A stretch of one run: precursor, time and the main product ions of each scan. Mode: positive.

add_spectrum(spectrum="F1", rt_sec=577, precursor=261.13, ms2=[(261.13, 100), (261.09, 14), (245.10, 14), (243.11, 8), (200.16, 5), (189.09, 5), (124.05, 5), (115.96, 5)])

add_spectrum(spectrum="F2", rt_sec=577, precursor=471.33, ms2=[(471.63, 6), (471.33, 100), (471.18, 4), (469.43, 4), (469.37, 4), (468.43, 7), (452.48, 4), (428.95, 4), (427.98, 4), (409.39, 3), (386.99, 3), (348.93, 6), (347.22, 4), (345.11, 3), (332.22, 5), (318.15, 5), (307.12, 4), (303.15, 6), (302.97, 4), (300.95, 5), (300.00, 4), (297.27, 6), (287.00, 5), (284.02, 5), (283.16, 5), (276.65, 5), (275.16, 5), (261.14, 5), (248.09, 3), (238.98, 4), (224.11, 5), (204.19, 4), (161.13, 6), (156.95, 4), (107.96, 4), (81.07, 4)])

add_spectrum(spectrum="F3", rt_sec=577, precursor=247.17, ms2=[(247.17, 18), (246.97, 5), (206.14, 7), (203.07, 5), (165.11, 13), (152.06, 5), (151.13, 7), (125.09, 11), (124.09, 100), (124.04, 6), (80.95, 9)])

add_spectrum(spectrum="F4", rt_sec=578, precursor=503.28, ms2=[(503.47, 7), (503.28, 100), (501.37, 9), (469.14, 4), (462.97, 5), (461.45, 3), (458.26, 3), (457.93, 4), (457.28, 11), (442.25, 3), (437.22, 5), (426.95, 4), (401.24, 3), (399.24, 9), (399.09, 5), (383.07, 4), (372.66, 3), (363.10, 4), (357.20, 3), (353.11, 4), (341.20, 5), (336.98, 4), (335.15, 3), (299.00, 4), (281.14, 4), (279.16, 5), (276.94, 3), (274.15, 5), (264.27, 5), (263.08, 4), (256.95, 5), (211.21, 4), (190.88, 3), (179.02, 5), (133.09, 3), (123.01, 6)])

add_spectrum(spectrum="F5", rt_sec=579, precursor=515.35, ms2=[(515.36, 100), (515.22, 11), (513.49, 4), (513.44, 4), (513.40, 4), (513.34, 11), (513.20, 5), (512.50, 13), (512.36, 4), (489.81, 3), (469.35, 7), (459.36, 6), (455.37, 4), (427.98, 4), (413.25, 5), (363.25, 4), (359.13, 3), (353.22, 4), (346.92, 4), (346.01, 7), (342.40, 4), (330.97, 6), (312.30, 4), (312.09, 4), (291.86, 3), (288.29, 5), (269.23, 4), (258.18, 5), (252.97, 5), (239.12, 6), (227.03, 4), (190.90, 4), (133.06, 4), (119.08, 5), (107.97, 7), (98.10, 4)])

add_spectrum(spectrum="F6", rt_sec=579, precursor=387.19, ms2=[(387.20, 100), (387.12, 2), (385.35, 3), (385.29, 15), (385.26, 20), (385.20, 5), (371.22, 3), (359.20, 4), (345.00, 4), (341.20, 14), (329.17, 2), (321.25, 3), (305.13, 3), (302.14, 4), (296.39, 2), (285.14, 3), (271.02, 2), (252.13, 3), (247.09, 3), (221.14, 3), (216.91, 6), (209.83, 3), (178.85, 3), (177.05, 4), (172.98, 3), (135.09, 4), (107.97, 3), (105.00, 4), (81.09, 3), (80.95, 4)])

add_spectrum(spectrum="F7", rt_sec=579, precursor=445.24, ms2=[(445.46, 6), (445.35, 6), (445.31, 8), (445.24, 100), (445.18, 4), (443.34, 15), (443.30, 27), (426.34, 6), (406.25, 4), (401.26, 4), (399.24, 8), (385.25, 4), (376.20, 5), (371.18, 4), (359.21, 6), (357.07, 4), (341.20, 4), (319.15, 5), (314.96, 4), (311.18, 4), (305.18, 6), (295.09, 5), (289.18, 6), (283.12, 4), (279.03, 4), (275.09, 5), (259.15, 5), (254.04, 4), (230.59, 5), (226.95, 9), (221.92, 6), (219.21, 6), (208.97, 6), (174.99, 4), (161.02, 4), (107.97, 5)])

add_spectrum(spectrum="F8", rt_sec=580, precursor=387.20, ms2=[(387.30, 5), (387.20, 100), (386.91, 4), (385.41, 4), (385.29, 34), (385.26, 58), (385.18, 4), (385.14, 6), (385.10, 7), (369.76, 4), (350.33, 4), (343.19, 11), (342.21, 5), (341.19, 29), (320.77, 8), (305.26, 4), (303.20, 4), (287.12, 5), (284.17, 7), (283.15, 9), (259.00, 5), (257.08, 5), (252.00, 4), (237.15, 5), (219.06, 14), (193.08, 5), (184.89, 4), (181.96, 7), (177.11, 6), (165.05, 5), (159.01, 5), (134.99, 6), (132.05, 4), (118.97, 5), (103.01, 4)])

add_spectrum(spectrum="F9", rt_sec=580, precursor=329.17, ms2=[(329.27, 5), (329.22, 7), (329.16, 100), (327.25, 4), (295.23, 4), (293.20, 3), (290.14, 4), (287.16, 4), (284.90, 4), (283.15, 9), (269.13, 4), (259.12, 5), (246.05, 6), (230.14, 3), (220.96, 4), (207.12, 7), (191.08, 5), (181.09, 5), (177.11, 5), (175.13, 4), (163.00, 3), (158.96, 6), (95.08, 4), (94.08, 6), (84.91, 4)])

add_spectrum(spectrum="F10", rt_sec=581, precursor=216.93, ms2=[(217.10, 100), (217.04, 9), (215.14, 9), (215.12, 6), (207.86, 8), (198.06, 6), (192.95, 11), (82.94, 6), (80.95, 21)])

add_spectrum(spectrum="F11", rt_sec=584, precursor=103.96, ms2=[(104.10, 71), (103.05, 100), (103.00, 43)])

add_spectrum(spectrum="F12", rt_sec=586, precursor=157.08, ms2=[(157.08, 100), (157.06, 10), (131.96, 4), (90.98, 3)])

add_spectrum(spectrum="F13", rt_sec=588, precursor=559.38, ms2=[(559.52, 78), (559.38, 100), (557.42, 5), (557.37, 6), (556.99, 5), (556.43, 4), (556.37, 11), (544.49, 6), (529.70, 4), (515.32, 7), (499.10, 4), (476.93, 5), (457.28, 6), (439.36, 4), (438.56, 4), (415.08, 4), (391.81, 5), (391.15, 5), (381.11, 6), (360.98, 5), (347.82, 6), (323.13, 4), (318.16, 4), (268.29, 4), (252.88, 5), (233.17, 4), (222.97, 4), (213.11, 5), (191.02, 5), (187.06, 4), (175.13, 4), (161.02, 5), (115.97, 4), (107.96, 5), (87.04, 12), (81.07, 4)])

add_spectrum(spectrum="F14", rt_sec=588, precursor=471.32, ms2=[(471.33, 100), (469.42, 3), (469.36, 4), (468.43, 7), (410.19, 6), (405.97, 5), (401.00, 3), (395.16, 3), (377.18, 3), (367.29, 5), (356.00, 5), (329.17, 4), (321.10, 3), (319.15, 4), (319.01, 5), (307.10, 3), (306.90, 6), (305.01, 3), (294.98, 4), (284.78, 3), (274.95, 4), (271.52, 5), (260.20, 4), (239.14, 4), (216.92, 6), (215.06, 3), (185.10, 4), (175.04, 5), (163.15, 4), (159.00, 5), (157.74, 6), (134.09, 4), (119.07, 3), (95.09, 5), (90.98, 4), (80.95, 4)])

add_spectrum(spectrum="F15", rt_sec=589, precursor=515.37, ms2=[(515.36, 100), (515.32, 48), (513.35, 10), (512.38, 8), (512.15, 4), (495.84, 4), (478.99, 3), (473.41, 4), (459.81, 3), (415.06, 3), (411.86, 3), (397.14, 3), (380.18, 3), (369.17, 3), (358.99, 3), (349.07, 3), (345.16, 3), (327.20, 3), (323.09, 3), (304.98, 3), (293.22, 3), (289.17, 4), (284.05, 4), (282.87, 4), (273.04, 3), (267.07, 4), (264.80, 4), (248.81, 3), (215.15, 7), (190.90, 5), (185.22, 3), (175.96, 3), (163.00, 3), (162.04, 3), (133.09, 3), (106.97, 3)])

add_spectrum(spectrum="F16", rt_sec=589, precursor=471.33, ms2=[(471.33, 100), (471.24, 5), (471.14, 5), (469.32, 5), (468.37, 5), (468.29, 3), (432.85, 4), (428.97, 3), (428.82, 3), (428.41, 4), (411.22, 4), (369.23, 5), (351.18, 5), (336.99, 6), (333.21, 4), (311.83, 3), (305.24, 4), (305.17, 6), (303.95, 4), (302.22, 5), (295.95, 5), (267.00, 5), (233.91, 3), (226.95, 3), (221.14, 3), (218.92, 4), (217.20, 4), (203.17, 3), (192.94, 3), (181.00, 6), (175.03, 4), (161.02, 5), (148.91, 3), (105.07, 4), (90.98, 4), (80.93, 4)])

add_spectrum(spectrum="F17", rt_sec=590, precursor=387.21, ms2=[(387.29, 5), (387.20, 100), (387.03, 2), (386.97, 3), (385.25, 17), (370.33, 3), (367.97, 2), (343.98, 2), (342.20, 4), (341.19, 14), (340.35, 4), (339.35, 3), (331.19, 3), (321.15, 3), (318.99, 5), (305.11, 4), (303.17, 4), (283.17, 4), (279.15, 3), (266.19, 3), (261.11, 3), (257.14, 3), (251.10, 4), (234.23, 3), (232.91, 4), (221.04, 3), (205.10, 4), (191.01, 5), (184.89, 5), (172.98, 3), (160.00, 3), (122.11, 4), (103.04, 4), (91.10, 5)])

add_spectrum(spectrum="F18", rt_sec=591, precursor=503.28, ms2=[(503.46, 7), (503.40, 4), (503.28, 100), (501.50, 5), (501.38, 11), (501.32, 9), (500.52, 4), (483.35, 6), (457.27, 10), (437.19, 4), (434.90, 3), (411.28, 13), (385.28, 4), (380.00, 4), (362.15, 4), (357.18, 4), (335.18, 4), (322.60, 6), (318.98, 5), (300.86, 5), (291.11, 5), (288.17, 4), (288.10, 5), (281.93, 6), (279.19, 4), (248.98, 4), (247.12, 4), (243.13, 5), (242.85, 4), (233.04, 4), (221.92, 4), (210.12, 5), (200.15, 4), (142.08, 4), (119.01, 4), (118.97, 4)])

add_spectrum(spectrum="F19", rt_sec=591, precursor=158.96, ms2=[(159.10, 8), (159.00, 11), (147.97, 5), (140.97, 6), (135.97, 5), (131.96, 8), (100.08, 12), (90.98, 100)])

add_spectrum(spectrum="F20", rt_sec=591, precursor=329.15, ms2=[(329.23, 12), (329.16, 100), (329.12, 9), (327.37, 8), (327.26, 16), (327.21, 14), (327.16, 7), (309.25, 4), (288.97, 9), (283.14, 5), (282.27, 5), (273.15, 5), (261.15, 8), (243.17, 5), (231.93, 8), (213.14, 9), (190.97, 6), (184.89, 4), (163.03, 9), (161.02, 5), (158.97, 5), (135.12, 9), (131.96, 9), (109.11, 13), (104.98, 5), (98.10, 8), (90.98, 25), (82.95, 6)])

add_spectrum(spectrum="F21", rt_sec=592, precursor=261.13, ms2=[(261.22, 3), (261.17, 4), (261.13, 100), (261.03, 2), (259.12, 3), (216.09, 2), (203.07, 4), (183.18, 3), (181.13, 3), (90.98, 5)])

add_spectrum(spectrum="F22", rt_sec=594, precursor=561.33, ms2=[(561.46, 4), (561.32, 100), (561.24, 3), (559.52, 25), (559.44, 6), (559.38, 58), (559.24, 5), (558.32, 6), (552.49, 6), (522.31, 4), (516.34, 4), (515.31, 7), (469.27, 4), (457.28, 5), (445.29, 4), (438.95, 4), (403.18, 3), (360.02, 4), (338.02, 3), (316.94, 4), (310.31, 6), (299.30, 4), (299.20, 6), (283.94, 4), (282.89, 5), (261.15, 3), (247.13, 4), (243.11, 4), (221.14, 3), (217.10, 4), (210.12, 6), (184.89, 4), (169.03, 4), (167.07, 4), (90.98, 6), (80.95, 3)])

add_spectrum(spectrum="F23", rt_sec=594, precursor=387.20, ms2=[(387.20, 100), (386.98, 5), (385.26, 16), (383.34, 3), (372.27, 4), (371.23, 7), (358.87, 3), (353.28, 4), (352.14, 4), (341.20, 8), (339.21, 8), (331.17, 4), (319.91, 4), (304.99, 7), (297.30, 3), (271.11, 4), (267.17, 6), (249.41, 5), (247.51, 3), (220.98, 4), (205.04, 3), (185.08, 6), (153.06, 5), (150.93, 4), (147.07, 3), (140.07, 5), (108.05, 5), (97.59, 8), (80.95, 3)])

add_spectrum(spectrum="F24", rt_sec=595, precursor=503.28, ms2=[(503.45, 3), (503.35, 6), (503.28, 100), (501.35, 21), (501.31, 4), (500.36, 3), (500.21, 5), (478.31, 3), (461.22, 3), (458.27, 3), (457.28, 12), (442.27, 4), (437.19, 5), (432.99, 3), (424.17, 3), (416.98, 3), (368.98, 3), (353.23, 6), (349.19, 3), (339.14, 3), (318.22, 4), (296.32, 3), (278.95, 3), (274.15, 3), (254.74, 3), (251.76, 4), (233.04, 4), (226.94, 3), (213.11, 3), (190.91, 3), (185.60, 4), (177.02, 3), (168.03, 3), (123.03, 4), (87.04, 5), (80.95, 5)])

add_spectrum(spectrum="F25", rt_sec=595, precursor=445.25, ms2=[(445.32, 5), (445.24, 100), (445.19, 6), (443.33, 38), (443.30, 17), (443.23, 4), (443.03, 4), (404.97, 3), (401.24, 5), (399.27, 6), (399.22, 10), (389.17, 3), (375.09, 3), (372.78, 5), (363.96, 3), (343.21, 4), (341.18, 3), (336.99, 6), (327.11, 6), (314.97, 6), (311.14, 4), (290.09, 5), (285.14, 5), (279.12, 7), (241.10, 4), (237.15, 7), (232.83, 5), (218.97, 4), (200.05, 5), (188.10, 5), (183.06, 4), (159.68, 4), (95.98, 5), (82.94, 4)])

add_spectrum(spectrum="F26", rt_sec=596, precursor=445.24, ms2=[(445.51, 3), (445.35, 2), (445.31, 12), (445.24, 100), (443.34, 21), (443.30, 23), (443.23, 2), (427.30, 3), (426.98, 3), (420.76, 4), (400.25, 7), (399.23, 6), (374.23, 3), (360.11, 2), (359.02, 3), (346.84, 2), (337.08, 3), (309.01, 2), (301.00, 3), (299.15, 3), (294.95, 2), (293.04, 2), (284.85, 2), (283.16, 5), (278.19, 2), (256.52, 3), (217.93, 3), (216.92, 3), (162.04, 6), (158.96, 3), (122.98, 3), (104.92, 4), (90.97, 3), (80.95, 3)])

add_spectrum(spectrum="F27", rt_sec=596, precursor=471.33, ms2=[(471.47, 3), (471.33, 100), (471.26, 7), (469.36, 6), (469.32, 4), (469.20, 3), (469.16, 4), (468.39, 4), (453.31, 5), (423.34, 4), (410.96, 4), (405.24, 4), (403.00, 5), (401.11, 3), (392.95, 3), (383.01, 4), (366.57, 3), (356.02, 4), (346.99, 3), (343.03, 3), (336.93, 4), (321.13, 3), (310.14, 4), (306.08, 3), (300.97, 3), (290.98, 4), (247.12, 3), (226.95, 3), (224.91, 3), (216.92, 5), (190.17, 3), (177.11, 4), (154.97, 5)])

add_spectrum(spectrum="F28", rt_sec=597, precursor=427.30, ms2=[(427.30, 100), (427.26, 12), (427.11, 4), (425.32, 3), (425.24, 4), (407.25, 3), (366.91, 3), (361.00, 5), (358.96, 3), (338.37, 5), (311.29, 2), (310.17, 6), (304.97, 4), (287.10, 3), (266.17, 4), (259.13, 3), (257.07, 2), (257.00, 3), (247.01, 4), (241.01, 2), (226.99, 4), (224.04, 5), (208.91, 3), (207.14, 4), (203.08, 2), (196.10, 3), (190.90, 4), (187.02, 4), (185.04, 4), (175.00, 2), (170.10, 3), (107.96, 3), (90.98, 4)])

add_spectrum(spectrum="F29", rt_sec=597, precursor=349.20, ms2=[(349.29, 9), (349.19, 100), (349.07, 5), (347.28, 12), (347.20, 29), (347.16, 11), (333.29, 9), (333.14, 23), (331.19, 8), (326.95, 7), (325.92, 9), (308.33, 9), (303.84, 6), (299.23, 7), (296.83, 7), (291.14, 5), (269.06, 8), (268.07, 22), (263.16, 5), (229.02, 8), (227.04, 14), (222.99, 14), (212.20, 6), (180.84, 9), (179.10, 8), (169.17, 12), (164.92, 9), (79.06, 7)])

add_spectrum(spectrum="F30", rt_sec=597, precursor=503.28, ms2=[(503.38, 2), (503.28, 100), (501.38, 7), (501.34, 9), (501.31, 3), (501.26, 3), (501.21, 3), (466.39, 2), (459.27, 2), (457.27, 3), (437.20, 2), (434.21, 2), (429.29, 2), (369.00, 2), (365.16, 3), (362.27, 2), (335.00, 2), (329.24, 2), (325.94, 2), (318.16, 2), (308.15, 2), (297.00, 2), (281.15, 3), (275.12, 2), (255.07, 2), (242.85, 2), (231.20, 2), (217.08, 5), (198.09, 2), (158.99, 3), (158.96, 2), (142.14, 3), (141.01, 2), (121.10, 3), (107.07, 3), (77.64, 3)])

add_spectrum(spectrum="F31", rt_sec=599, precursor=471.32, ms2=[(471.33, 100), (471.25, 5), (469.29, 4), (469.24, 7), (468.35, 5), (453.14, 4), (431.21, 2), (429.30, 3), (427.20, 3), (426.41, 3), (412.01, 5), (409.36, 3), (408.30, 3), (405.17, 2), (405.13, 3), (386.98, 3), (385.20, 3), (377.17, 3), (364.21, 4), (362.82, 5), (337.24, 4), (301.02, 3), (281.13, 3), (241.08, 2), (240.97, 3), (232.96, 5), (227.03, 4), (218.08, 4), (203.09, 4), (195.03, 4), (186.97, 4), (138.14, 4), (135.11, 4), (86.08, 3), (83.08, 6)])

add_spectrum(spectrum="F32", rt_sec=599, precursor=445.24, ms2=[(445.32, 8), (445.24, 100), (445.16, 4), (443.33, 21), (443.31, 20), (443.26, 12), (443.18, 3), (442.96, 4), (442.21, 3), (438.39, 3), (408.83, 3), (404.97, 4), (402.98, 4), (400.79, 3), (399.24, 24), (377.16, 5), (358.21, 3), (341.20, 6), (329.20, 4), (319.10, 3), (315.15, 4), (304.25, 5), (286.99, 3), (285.15, 3), (284.86, 5), (282.97, 4), (262.12, 4), (261.11, 3), (242.93, 5), (242.29, 4), (162.02, 4), (141.07, 5), (125.09, 4), (107.97, 11), (89.06, 5), (80.95, 4)])

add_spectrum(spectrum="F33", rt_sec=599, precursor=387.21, ms2=[(387.40, 4), (387.27, 6), (387.20, 100), (386.98, 4), (385.29, 21), (385.26, 27), (385.20, 3), (383.15, 2), (380.03, 6), (366.97, 6), (342.20, 6), (341.19, 20), (329.12, 3), (327.17, 4), (327.02, 3), (318.98, 3), (315.13, 5), (313.20, 3), (308.05, 3), (306.27, 4), (298.92, 3), (298.28, 4), (248.93, 3), (224.06, 3), (216.91, 6), (207.03, 4), (193.08, 2), (172.98, 3), (164.01, 3), (163.03, 2), (116.07, 3), (82.94, 4), (80.95, 7)])

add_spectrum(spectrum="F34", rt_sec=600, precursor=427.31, ms2=[(427.37, 4), (427.30, 100), (427.15, 4), (426.97, 5), (425.37, 4), (425.32, 3), (425.19, 4), (424.47, 11), (424.39, 6), (422.62, 4), (389.00, 4), (381.11, 6), (367.20, 4), (322.11, 4), (318.98, 4), (312.84, 4), (311.96, 5), (296.98, 3), (295.11, 6), (294.92, 4), (290.97, 4), (277.06, 5), (252.97, 7), (233.09, 6), (205.99, 5), (194.01, 6), (147.03, 3), (90.98, 13)])

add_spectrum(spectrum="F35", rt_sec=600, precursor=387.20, ms2=[(387.20, 100), (387.15, 4), (387.03, 5), (385.70, 2), (385.25, 17), (385.14, 4), (380.85, 5), (349.17, 3), (348.99, 3), (347.99, 3), (342.20, 3), (341.20, 11), (330.13, 2), (329.16, 3), (319.18, 2), (318.99, 3), (303.03, 3), (302.06, 2), (296.27, 3), (285.14, 3), (283.16, 6), (271.12, 2), (260.12, 2), (251.14, 2), (239.15, 3), (226.00, 4), (221.04, 3), (219.06, 2), (217.05, 3), (198.11, 3), (188.95, 4), (184.99, 5), (175.40, 4), (172.16, 4), (163.00, 3), (148.92, 3)])

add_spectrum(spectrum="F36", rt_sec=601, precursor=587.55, ms2=[(587.55, 100), (587.45, 9), (586.04, 4), (585.39, 7), (584.61, 5), (584.37, 6), (584.32, 4), (560.86, 7), (548.95, 4), (524.25, 4), (522.99, 5), (518.97, 4), (509.27, 8), (499.87, 5), (459.02, 4), (452.07, 5), (450.99, 4), (427.25, 4), (423.03, 5), (420.96, 4), (418.84, 5), (387.34, 5), (372.95, 6), (354.84, 5), (328.83, 4), (310.56, 4), (310.31, 4), (304.98, 5), (303.01, 4), (240.97, 4), (236.38, 5), (219.16, 6), (218.19, 5), (210.12, 7), (189.05, 5), (158.96, 6)])

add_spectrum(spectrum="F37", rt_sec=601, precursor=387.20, ms2=[(387.20, 100), (386.99, 3), (385.26, 35), (385.18, 4), (385.15, 5), (384.37, 4), (384.27, 3), (360.36, 4), (346.99, 3), (341.19, 19), (341.11, 4), (328.96, 3), (319.19, 4), (305.17, 3), (304.98, 3), (300.29, 4), (291.24, 2), (289.13, 3), (273.15, 3), (255.15, 2), (252.97, 3), (249.07, 3), (242.04, 3), (234.91, 3), (217.07, 3), (217.04, 4), (213.95, 4), (213.05, 3), (202.02, 2), (195.00, 3), (177.05, 2), (168.03, 3), (90.98, 3), (89.85, 4), (83.08, 3), (80.95, 3)])

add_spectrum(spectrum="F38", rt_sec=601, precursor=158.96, ms2=[(159.00, 5), (158.97, 6), (148.98, 7), (145.98, 7), (141.93, 7), (135.98, 18), (131.96, 5), (129.99, 8), (121.97, 6), (90.98, 100), (90.44, 6)])

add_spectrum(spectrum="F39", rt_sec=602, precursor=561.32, ms2=[(561.42, 5), (561.32, 100), (561.10, 6), (560.99, 5), (559.52, 43), (559.38, 88), (559.28, 4), (559.15, 4), (558.38, 4), (523.84, 6), (515.32, 27), (513.34, 4), (487.28, 4), (473.27, 8), (457.28, 4), (430.96, 5), (412.23, 4), (391.27, 5), (389.25, 5), (369.25, 5), (367.14, 5), (363.06, 4), (330.02, 4), (310.30, 4), (309.33, 5), (304.84, 6), (266.99, 6), (252.12, 4), (227.12, 4), (226.95, 4), (226.92, 5), (163.00, 5), (125.03, 4), (117.09, 5), (107.97, 4)])

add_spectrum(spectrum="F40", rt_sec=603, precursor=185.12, ms2=[(185.11, 100), (184.89, 4), (163.98, 5), (162.99, 4), (161.97, 11), (143.96, 7), (142.16, 22), (135.97, 8), (129.97, 6), (115.96, 7)])

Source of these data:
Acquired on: maXis
Study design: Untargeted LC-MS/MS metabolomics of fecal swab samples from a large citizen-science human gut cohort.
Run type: blank
Title: AmericanGut3K dataset
MassIVE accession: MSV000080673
